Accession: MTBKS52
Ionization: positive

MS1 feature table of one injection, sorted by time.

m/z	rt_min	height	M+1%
144.985	10.41	9.0e0	-
309.208	10.43	1.0e1	-
213.154	10.43	3.0e1	-
240.098	10.43	1.2e1	-
366.149	10.44	5.4e1	-
478.287	10.44	2.2e1	-
117.954	10.44	1.2e1	-
261.227	10.45	9.4e1	-
733.302	10.45	4.5e1	-
285.120	10.45	1.9e1	-
367.151	10.46	9.8e1	-
515.335	10.46	5.7e1	-
186.964	10.46	5.2e1	-
541.291	10.46	1.5e1	-
112.516	10.46	1.3e1	-
651.755	10.46	4.1e0	-
368.143	10.47	4.6e1	-
367.644	10.47	3.4e1	-
277.208	10.47	2.1e1	-
113.017	10.47	1.8e1	-
114.979	10.47	6.1e0	-
113.968	10.48	6.1e1	-
115.966	10.49	2.5e1	-
286.637	10.49	1.7e1	-
158.004	10.49	4.8e0	-
111.520	10.50	2.6e1	-
339.276	10.50	1.1e1	-
143.963	10.52	2.6e1	-
515.309	10.53	3.3e1	-
115.969	10.53	2.5e1	-
130.966	10.54	4.3e1	-
573.169	10.54	8.1e0	-
354.279	10.55	9.3e1	-
732.296	10.56	3.4e1	-
415.206	10.56	1.8e1	-
149.953	10.57	8.1e0	-
523.299	10.57	7.1e0	-
128.955	10.58	5.3e1	-
516.318	10.58	1.4e1	-
145.945	10.58	1.0e1	-
130.972	10.60	4.8e1	-
695.422	10.60	7.1e1	-
734.318	10.60	1.2e1	-
111.523	10.61	3.3e1	-
336.270	10.61	2.5e1	-
285.124	10.61	1.3e1	-
140.961	10.61	1.2e1	-
275.205	10.62	4.9e1	-
139.993	10.62	3.8e1	-
452.239	10.62	3.5e1	-
113.019	10.62	1.7e1	-
240.104	10.62	1.5e1	-
613.243	10.62	8.1e0	-
100.956	10.62	6.1e0	-
172.000	10.63	1.4e1	-
480.311	10.63	1.0e1	-
140.998	10.64	2.1e1	-
279.228	10.65	1.0e1	-
469.143	10.66	1.4e1	-
521.274	10.67	3.3e1	-
477.276	10.68	6.8e1	-
112.522	10.68	1.8e1	-
139.991	10.69	4.5e1	-
143.964	10.69	2.1e1	-
573.208	10.69	1.2e1	-
141.964	10.70	7.4e1	-
577.276	10.71	3.7e1	-
367.652	10.71	2.0e1	-
102.035	10.71	4.5e0	-
695.414	10.71	8.3e1	-
158.966	10.72	1.0e2	-
617.273	10.72	4.3e1	-
700.356	10.73	8.6e1	-
141.004	10.74	2.1e1	-
145.953	10.74	1.6e1	-
144.991	10.74	1.1e1	-
101.069	10.75	1.5e1	-
469.264	10.76	4.0e0	-
112.957	10.77	1.6e1	-
114.970	10.77	9.5e0	-
143.964	10.78	2.6e1	-
139.031	10.78	1.1e1	-
115.968	10.79	3.1e1	-
223.989	10.79	9.1e0	-
101.510	10.79	5.1e0	-
102.033	10.80	6.1e0	-
113.968	10.81	7.3e1	-
112.517	10.81	1.5e1	-
131.936	10.81	5.1e0	-
100.510	10.82	3.6e1	-
155.014	10.82	1.3e1	-
458.264	10.82	1.5e1	-
175.053	10.82	4.1e0	-
100.013	10.83	8.1e0	-
126.966	10.85	8.1e0	-
1016.529	10.86	2.9e1	-
113.014	10.86	1.7e1	-
117.961	10.86	9.9e0	-
258.893	10.87	1.4e1	-
101.508	10.87	6.1e0	-
186.960	10.87	3.6e1	-
519.898	10.87	4.1e0	-
158.967	10.88	9.6e1	-
577.271	10.88	2.5e1	-
130.970	10.90	3.9e1	-
348.147	10.90	3.7e1	-
607.352	10.90	8.1e0	-
184.990	10.91	3.5e1	-
111.523	10.91	3.1e1	-
1016.548	10.91	3.0e1	-
112.510	10.91	1.1e1	-
551.269	10.92	4.1e0	-
159.980	10.93	1.4e1	-
333.141	10.93	3.1e1	-
182.958	10.95	9.7e0	-
367.373	10.95	5.0e0	-
649.415	10.96	3.0e0	-
331.142	10.97	3.8e1	-
351.159	10.98	4.1e1	-
113.020	10.98	1.2e1	-
110.523	10.98	7.1e0	-
110.021	10.98	4.2e1	-
330.129	10.98	2.1e1	-
157.000	10.98	9.1e0	-
155.960	10.98	4.1e0	-
141.963	10.99	6.5e1	-
1016.543	10.99	2.9e1	-
143.962	11.00	3.2e1	-
130.968	11.01	3.3e1	-
124.958	11.02	5.3e0	-
121.099	11.02	5.1e0	-
333.133	11.03	2.2e1	-
169.981	11.03	1.6e1	-
142.968	11.03	8.1e0	-
256.947	11.03	6.7e0	-
146.991	11.03	4.1e0	-
128.956	11.03	5.0e1	-
112.518	11.03	2.1e1	-
241.890	11.03	1.9e1	-
144.989	11.03	1.3e1	-
171.997	11.03	9.6e0	-
113.967	11.04	6.4e1	-
494.313	11.05	1.7e1	-
258.893	11.06	1.1e1	-
101.503	11.06	6.5e0	-
110.018	11.07	4.3e1	-
130.971	11.07	3.8e1	-
317.211	11.07	3.1e1	-
696.418	11.07	1.6e1	-
112.967	11.07	1.5e1	-
140.958	11.08	7.1e0	-
480.810	11.08	4.1e0	-
100.009	11.09	1.2e1	-
732.293	11.09	9.1e0	-
145.959	11.09	1.3e1	-
185.999	11.10	5.1e0	-
113.969	11.11	6.6e1	-
100.509	11.11	3.4e1	-
126.965	11.11	1.5e1	-
100.019	11.12	8.1e0	-
337.279	11.13	1.1e2	-
577.275	11.14	4.2e1	-
338.290	11.14	2.9e1	-
338.108	11.14	4.1e0	-
619.268	11.16	4.6e1	-
335.163	11.16	2.1e1	-
184.071	11.17	1.4e1	-
642.264	11.17	1.3e1	-
145.953	11.17	1.2e1	-
473.188	11.17	8.6e0	-
101.070	11.19	1.5e1	-
501.311	11.20	1.5e1	-
113.967	11.21	6.6e1	-
128.953	11.21	3.8e1	-
1009.525	11.22	3.3e1	-
113.018	11.22	1.4e1	-
158.970	11.23	7.4e1	-
1046.587	11.23	1.9e1	-
528.246	11.24	5.0e1	-
143.967	11.24	3.3e1	-
259.221	11.25	1.8e1	-
100.013	11.25	1.7e1	-
561.185	11.26	4.8e1	-
354.278	11.26	4.5e1	-
186.963	11.26	3.7e1	-
498.321	11.27	1.7e1	-
335.259	11.28	6.2e1	-
469.247	11.29	4.8e1	-
506.271	11.29	4.4e1	-
1051.648	11.29	2.8e1	-
241.200	11.30	1.2e1	-
558.181	11.31	6.2e1	-
110.522	11.31	6.1e0	-
545.290	11.31	1.5e1	-
574.310	11.31	7.8e0	-
561.152	11.32	2.9e1	-
533.393	11.32	1.5e1	-
538.307	11.33	1.0e2	-
158.965	11.33	9.1e1	-
702.355	11.33	1.4e1	-
